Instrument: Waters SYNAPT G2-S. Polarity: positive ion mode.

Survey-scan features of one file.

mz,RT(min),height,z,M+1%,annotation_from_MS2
248.1493,8.73,1.7e6,1,10,
323.0387,8.73,1.2e6,-,-,
189.0762,8.73,7.4e4,-,-,
624.2932,8.73,5.2e4,-,-,
348.1695,8.73,4.5e4,-,-,
460.1681,8.73,3.6e4,-,-,
389.1316,8.73,3.0e4,-,-,
276.0899,8.73,2.5e4,-,-,
294.1003,8.73,1.6e4,-,-,
407.2282,8.73,1.6e4,-,-,
103.0394,8.73,1.4e4,-,-,
145.0500,8.73,1.1e4,-,-,
203.0528,8.79,6.3e4,-,-,
379.1206,8.79,4.5e4,-,-,
201.0872,8.79,3.5e4,-,-,
183.0766,8.79,3.1e4,-,-,
395.0944,8.79,2.5e4,-,-,
192.1233,8.79,2.0e4,-,-,
263.0734,8.79,1.8e4,-,-,
640.2707,8.79,1.4e4,1,31,
338.1821,8.79,1.2e4,-,-,
165.0659,8.79,1.2e4,-,-,
806.5666,8.79,1.2e4,1,52,
380.0949,8.87,7.1e5,1,11,
364.1212,8.87,5.1e5,1,12,C12H23NNaO10+
262.1285,8.87,6.9e4,-,-,
202.0689,8.87,6.7e4,-,-,
244.1179,8.87,3.8e4,-,-,
143.0314,8.87,3.5e4,-,-,
277.0895,8.87,3.5e4,-,-,
244.0786,8.87,2.8e4,1,10,
216.1230,8.87,2.7e4,-,-,
260.0532,8.87,2.6e4,-,-,
342.1392,8.87,2.5e4,-,-,
757.4073,8.87,2.5e4,-,-,
302.1207,8.87,2.2e4,-,-,
610.3576,8.87,2.1e4,-,-,
375.2230,8.87,1.7e4,1,18,
307.0428,8.87,1.4e4,-,-,
162.1128,8.87,1.3e4,-,-,
162.0764,8.87,1.2e4,-,-,
796.5213,8.87,1.0e4,-,-,
373.2530,8.87,9.5e3,-,-,
430.3016,8.87,9.4e3,-,-,
204.1345,8.94,5.9e4,1,9,
157.0976,8.94,4.9e4,-,-,
326.1244,8.94,1.9e4,-,-,
116.0712,8.94,1.1e4,-,-,
249.1342,8.94,1.0e4,-,-,
280.1593,9.00,1.7e5,1,15,
324.1489,9.00,5.8e4,-,-,
186.1065,9.08,1.9e6,1,8,
230.0962,9.08,8.5e5,1,9,C9H16N3O2S+
457.1682,9.08,5.3e5,1,21,
268.0518,9.08,4.6e5,1,9,
497.1390,9.08,3.9e5,-,-,
127.0331,9.08,3.1e5,1,5,
495.1239,9.08,1.7e5,1,20,
252.0779,9.08,1.5e5,1,10,
479.1500,9.08,7.9e4,1,19,
184.0909,9.08,7.9e4,-,-,
164.9889,9.08,6.7e4,-,-,
297.1447,9.08,6.2e4,-,-,
310.1156,9.08,4.3e4,1,20,
326.1109,9.08,3.7e4,1,18,
398.0948,9.08,3.7e4,-,-,
180.9837,9.08,3.1e4,-,-,
185.0972,9.08,2.9e4,-,-,
224.0620,9.08,2.2e4,-,-,
208.0882,9.08,1.9e4,-,-,
149.0146,9.08,1.8e4,-,-,
354.1052,9.08,1.7e4,-,-,
436.0505,9.08,1.4e4,-,-,
165.0097,9.08,1.3e4,-,-,
413.1785,9.08,1.2e4,-,-,
208.9787,9.08,1.1e4,-,-,
229.0875,9.08,1.0e4,-,-,
686.2546,9.08,9.7e3,-,-,
392.0608,9.08,9.7e3,-,-,
209.0388,9.08,9.2e3,-,-,
228.0806,9.08,9.0e3,-,-,
176.1285,9.14,8.6e4,-,-,
245.1609,9.14,3.1e4,-,-,
357.2495,9.23,4.4e4,1,18,
288.2028,9.23,3.7e4,-,-,
160.0974,9.29,1.2e5,-,-,C7H14NO3+
100.0762,9.29,1.6e4,-,-,
758.2197,9.29,1.3e4,1,69,
832.2381,9.29,1.1e4,1,79,
241.1548,9.29,9.9e3,1,16,
417.2453,9.37,5.3e5,-,-,
270.0642,9.37,2.5e5,1,9,C8H16NO7S+
252.0538,9.37,1.3e5,1,9,C8H14NO6S+
143.0820,9.37,6.4e4,1,7,
204.0329,9.37,2.5e4,-,-,
138.0225,9.37,1.8e4,-,-,
120.0450,9.37,1.4e4,-,-,
266.1435,9.37,1.4e4,-,-,
348.0123,9.37,1.2e4,-,-,
183.0768,9.37,9.2e3,-,-,
203.1395,9.43,2.8e5,1,9,
510.1944,9.43,4.1e4,-,-,
283.0628,9.43,1.0e4,-,-,
363.9865,9.58,8.5e5,1,8,
243.9446,9.58,2.2e5,-,-,
308.0199,9.58,9.1e4,-,-,
290.0096,9.58,8.3e4,1,9,
126.0226,9.58,6.2e4,-,-,
326.0304,9.58,3.8e4,-,-,
168.0330,9.58,3.6e4,-,-,
234.0431,9.58,3.1e4,-,-,
288.0747,9.58,1.8e4,-,-,
796.5236,9.58,1.8e4,1,48,
241.9884,9.58,1.8e4,-,-,
310.0190,9.58,1.6e4,-,-,
844.5227,9.58,1.2e4,1,49,
192.0331,9.58,1.2e4,-,-,
201.9341,9.58,1.2e4,-,-,
820.5230,9.58,1.1e4,1,50,
798.5340,9.58,9.1e3,1,34,
470.0991,9.64,1.2e5,-,-,
507.0516,9.64,9.2e4,1,16,
137.0465,9.64,1.7e4,-,-,
195.9776,9.72,5.6e4,-,-,
165.9671,9.78,2.6e5,1,3,
401.8554,9.78,1.2e4,-,-,
441.7902,9.78,9.9e3,-,-,
200.0687,9.86,4.1e4,-,-,
361.9205,9.86,1.7e4,-,-,
263.9435,9.86,1.6e4,-,-,
162.1130,9.93,1.7e5,-,-,C7H16NO3+
176.8759,9.99,1.2e6,1,1,
136.9408,9.99,1.7e5,-,-,
332.8939,9.99,1.3e5,-,-,
234.9174,9.99,1.2e5,-,-,
372.8289,9.99,6.4e4,-,-,
666.7592,9.99,3.8e4,1,17,
470.8058,9.99,3.7e4,1,10,
334.8924,9.99,3.3e4,-,-,
568.7822,9.99,3.3e4,1,12,
804.6701,9.99,3.2e4,-,-,
806.6684,9.99,2.8e4,1,18,
314.7872,9.99,2.7e4,-,-,
764.7363,9.99,2.4e4,1,18,
412.7640,9.99,2.3e4,1,4,
608.7172,9.99,2.3e4,-,-,
236.9155,9.99,2.3e4,-,-,
374.8272,9.99,2.2e4,-,-,
138.9390,9.99,2.1e4,-,-,
510.7406,9.99,1.8e4,1,11,
290.8836,9.99,1.8e4,-,-,
706.6936,9.99,1.8e4,1,26,
486.8367,9.99,1.6e4,-,-,
330.8184,9.99,1.5e4,-,-,
370.7532,9.99,1.4e4,-,-,
180.8721,9.99,1.4e4,-,-,
610.7161,9.99,1.3e4,-,-,
526.7713,9.99,1.3e4,-,-,
624.7496,9.99,1.3e4,-,-,
846.6030,9.99,1.2e4,1,23,
428.7947,9.99,1.2e4,-,-,
628.8242,9.99,1.2e4,-,-,
746.6281,9.99,1.0e4,-,-,
844.6044,9.99,9.8e3,1,62,
388.8600,9.99,9.8e3,-,-,
764.6597,9.99,9.4e3,-,-,
316.7857,9.99,9.4e3,-,-,
550.6759,9.99,9.2e3,-,-,
452.6989,10.07,1.5e4,-,-,
333.0862,10.13,2.6e4,-,-,
409.0678,10.13,1.5e4,-,-,
371.1121,10.13,1.4e4,-,-,
348.0700,10.21,6.6e4,-,-,
378.0991,10.21,2.7e4,-,-,
322.1329,10.21,1.5e4,-,-,
745.4186,10.28,6.9e4,-,-,
620.1613,10.28,2.8e4,-,-,
385.1283,10.36,2.9e5,-,-,C14H21N6O5S+
236.0797,10.36,1.5e5,-,-,
136.0623,10.36,1.1e5,-,-,
130.0504,10.36,5.7e4,-,-,
422.1051,10.36,4.1e4,-,-,
222.9884,10.42,2.4e5,-,-,
224.9866,10.42,3.0e4,-,-,
276.1441,10.42,2.8e4,-,-,
796.5227,10.42,1.5e4,1,45,
844.5231,10.42,1.0e4,-,-,
820.5230,10.42,9.3e3,1,47,
588.1893,10.48,2.6e5,1,25,
248.1129,10.48,1.2e5,-,-,
359.2033,10.48,1.2e5,1,16,
231.9887,10.48,6.5e4,-,-,
334.1855,10.48,5.2e4,-,-,
364.0635,10.48,3.4e4,-,-,
459.1472,10.48,2.0e4,-,-,
626.1446,10.48,1.4e4,-,-,
244.0754,10.48,1.2e4,-,-,
332.1703,10.56,1.8e5,-,-,
110.0719,10.56,8.0e4,-,-,
347.0849,10.56,6.4e4,-,-,
296.0657,10.56,5.0e4,-,-,
156.0771,10.56,3.8e4,-,-,C6H9N3O2 [M+H]+
104.1076,10.56,3.7e4,-,-,
273.1078,10.56,2.6e4,1,16,
385.0406,10.56,2.5e4,-,-,
291.1185,10.56,2.4e4,-,-,
264.9988,10.56,2.0e4,-,-,
309.1287,10.56,2.0e4,-,-,
225.0873,10.56,1.6e4,-,-,
147.0769,10.56,1.6e4,-,-,
208.0606,10.56,1.1e4,-,-,
290.1597,10.62,3.4e5,-,-,
288.1441,10.62,8.4e4,-,-,
350.0842,10.62,4.0e4,1,14,
369.2488,10.62,1.8e4,1,21,
268.0515,10.62,1.0e4,-,-,
526.0383,10.71,1.5e5,-,-,
270.0640,10.71,7.1e4,-,-,C8H16NO7S+
488.0823,10.71,4.3e4,-,-,
252.0536,10.71,3.9e4,-,-,
276.1442,10.77,1.5e6,1,11,
262.1287,10.77,2.6e5,-,-,
288.2280,10.77,1.5e4,-,-,
160.1338,10.85,5.3e5,-,-,
296.0658,10.85,3.6e5,1,7,
348.0702,10.85,3.4e5,1,11,
236.9926,10.85,6.6e4,-,-,
376.1960,10.85,1.7e4,-,-,
646.0430,10.91,7.6e4,-,-,
683.9996,10.91,5.7e4,-,-,
138.0555,10.91,1.4e4,-,-,
258.1105,10.97,4.2e6,1,8,C8H21NO6P+
104.1078,10.97,2.3e6,1,4,
184.0737,10.97,2.4e5,1,5,C5H15NO4P+
442.9649,10.97,1.2e5,-,-,
524.0569,10.97,5.1e4,-,-,
125.0004,10.97,4.0e4,-,-,
240.0997,10.97,2.8e4,-,-,
428.0359,10.97,1.9e4,-,-,
199.0369,10.97,1.0e4,-,-,
381.0789,11.06,1.8e6,1,12,
365.1052,11.06,3.1e5,1,12,
380.0949,11.06,2.2e5,-,-,
306.1547,11.06,2.0e5,-,-,
324.1287,11.06,9.0e4,1,11,
162.0765,11.06,6.4e4,-,-,
145.0500,11.06,4.7e4,-,-,
342.1388,11.06,4.3e4,1,13,
364.1209,11.06,2.8e4,-,-,
144.0660,11.06,2.5e4,-,-,
401.1229,11.06,2.4e4,-,-,
325.1131,11.06,1.9e4,-,-,
127.0395,11.06,1.9e4,-,-,
163.0605,11.06,1.8e4,-,-,
280.0926,11.06,1.6e4,-,-,
369.2128,11.12,3.7e4,1,21,
361.2076,11.12,3.4e4,-,-,
394.1274,11.12,2.2e4,-,-,
631.1480,11.12,1.8e4,-,-,
178.0727,11.12,1.7e4,-,-,
177.0871,11.12,1.0e4,-,-,
261.1448,11.20,4.0e6,1,11,
344.1469,11.20,2.3e5,-,-,
386.0258,11.20,1.9e5,-,-,
215.1393,11.20,1.1e5,-,-,
550.1263,11.20,6.2e4,1,24,
357.2130,11.20,4.1e4,1,17,
348.0704,11.26,4.6e6,1,12,
136.0625,11.26,2.1e6,1,5,
442.9649,11.26,1.3e5,-,-,
349.0999,11.26,3.4e4,-,-,
370.0519,11.26,2.9e4,-,-,
250.0933,11.26,1.9e4,-,-,
374.1567,11.26,1.3e4,-,-,
186.1062,11.26,9.7e3,-,-,
426.9907,11.35,1.7e5,-,-,
180.0883,11.35,7.0e4,-,-,
405.0088,11.35,4.7e4,-,-,
273.1082,11.35,1.7e4,-,-,
176.9945,11.35,1.4e4,-,-,
130.0505,11.35,1.2e4,-,-,
291.1184,11.35,1.1e4,-,-,
225.0869,11.35,1.1e4,-,-,
629.8235,11.35,9.9e3,2,81,
310.1759,11.35,9.5e3,-,-,
198.9744,11.41,5.3e4,-,-,
260.1715,11.47,1.0e5,-,-,
305.0838,11.47,3.3e4,1,11,
615.1737,11.47,2.1e4,-,-,
631.1479,11.47,1.7e4,-,-,
267.0449,11.47,1.0e4,-,-,
414.0155,11.47,9.5e3,-,-,
365.1056,11.55,2.8e5,1,12,
256.9796,11.55,8.2e4,-,-,
186.9122,11.55,7.5e4,-,-,
142.9484,11.55,5.6e4,-,-,
206.9405,11.55,3.2e4,-,-,
280.0919,11.55,2.7e4,1,11,
228.9224,11.55,2.3e4,-,-,
124.9380,11.55,2.1e4,-,-,
144.9279,11.55,1.5e4,-,-,
221.0187,11.55,1.4e4,-,-,
226.9044,11.55,1.2e4,-,-,
493.1625,11.55,1.1e4,-,-,
515.1445,11.55,1.0e4,-,-,
128.9540,11.61,2.8e5,-,-,
316.9204,11.61,6.5e4,-,-,
104.9929,11.61,6.0e4,-,-,
292.9592,11.61,3.6e4,-,-,
186.9956,11.61,3.6e4,-,-,
234.9176,11.61,3.5e4,-,-,
274.9100,11.61,3.2e4,-,-,
340.8818,11.61,2.3e4,-,-,
398.9224,11.61,2.0e4,-,-,
446.8454,11.61,1.9e4,-,-,
268.9981,11.61,1.8e4,-,-,
356.9127,11.61,1.8e4,-,-,
438.9156,11.61,1.7e4,-,-,
250.9489,11.61,1.7e4,-,-,
552.8094,11.61,1.6e4,-,-,
380.8738,11.61,1.6e4,-,-,
422.8841,11.61,1.6e4,-,-,
480.9262,11.61,1.5e4,-,-,
562.9288,11.61,1.5e4,-,-,
504.8872,11.61,1.4e4,-,-,
586.8902,11.61,1.3e4,-,-,
462.8770,11.61,1.2e4,-,-,
644.9319,11.61,1.2e4,-,-,
668.8926,11.61,1.1e4,-,-,
605.7917,11.61,1.1e4,-,-,
528.8480,11.61,9.6e3,-,-,
544.8796,11.61,9.4e3,-,-,
658.7740,11.61,9.3e3,-,-,
610.8508,11.61,9.2e3,-,-,
486.8378,11.61,9.1e3,-,-,
634.8123,11.61,9.0e3,-,-,
656.1429,11.70,1.6e5,-,-,
234.9979,11.70,1.5e4,-,-,
364.1209,11.76,9.2e5,1,7,C12H23NNaO10+
380.0948,11.76,3.2e5,1,12,
244.0792,11.76,7.8e4,-,-,
471.9999,11.76,6.2e4,-,-,
143.0319,11.76,1.4e4,-,-,
450.0176,11.84,7.8e4,-,-,
668.1561,11.91,5.8e4,-,-,
164.9303,11.91,5.1e4,-,-,
425.1957,11.91,3.5e4,-,-,
259.1287,11.91,2.8e4,-,-,
277.1393,11.91,2.5e4,-,-,
213.1233,11.91,2.5e4,-,-,
189.1600,11.91,1.9e4,-,-,
258.1098,11.91,1.7e4,-,-,
246.0802,11.91,1.3e4,-,-,
278.1427,11.91,1.1e4,-,-,
324.1287,11.97,6.4e5,-,-,
306.1180,11.97,4.7e5,-,-,
342.1392,11.97,4.6e5,1,11,
288.1076,11.97,2.6e5,-,-,C12H18NO7+
162.0765,11.97,1.3e5,-,-,
144.0659,11.97,7.6e4,-,-,
346.0406,11.97,7.4e4,-,-,
180.0867,11.97,6.6e4,-,-,
222.0973,11.97,5.5e4,-,-,
204.0867,11.97,4.7e4,-,-,
126.0554,11.97,2.5e4,-,-,
184.0735,11.97,2.4e4,-,-,
112.0510,11.97,2.2e4,-,-,
368.0221,11.97,2.2e4,-,-,
702.1274,11.97,1.6e4,-,-,
145.0500,11.97,1.4e4,-,-,
424.9584,11.97,1.4e4,-,-,
138.0553,11.97,1.2e4,-,-,
127.0392,11.97,1.2e4,-,-,
283.0187,12.05,2.4e5,1,6,
265.0081,12.05,9.1e4,-,-,
305.0004,12.05,4.4e4,-,-,
349.0704,12.05,3.9e4,-,-,
130.0502,12.05,2.2e4,-,-,
320.9744,12.05,1.8e4,-,-,
120.9666,12.05,1.1e4,-,-,
449.0760,12.11,9.0e4,-,-,
465.0501,12.11,3.1e4,-,-,
428.0968,12.11,2.6e4,-,-,
429.0915,12.11,1.8e4,-,-,
425.2388,12.11,1.7e4,1,24,
148.0610,12.11,1.3e4,-,-,
231.0435,12.11,1.1e4,-,-,
177.0330,12.11,1.0e4,-,-,
484.2757,12.20,1.6e4,1,34,
365.2027,12.20,9.9e3,-,-,
422.2238,12.26,7.5e4,1,20,
299.0136,12.26,5.5e4,-,-,
568.1846,12.26,1.6e4,1,27,
428.0360,12.34,2.5e5,1,11,
283.0186,12.34,2.1e5,-,-,
508.0020,12.34,1.6e5,-,-,
239.1504,12.34,1.5e5,-,-,
529.9830,12.34,5.1e4,-,-,
136.0621,12.34,4.7e4,1,6,
180.0771,12.34,4.3e4,-,-,
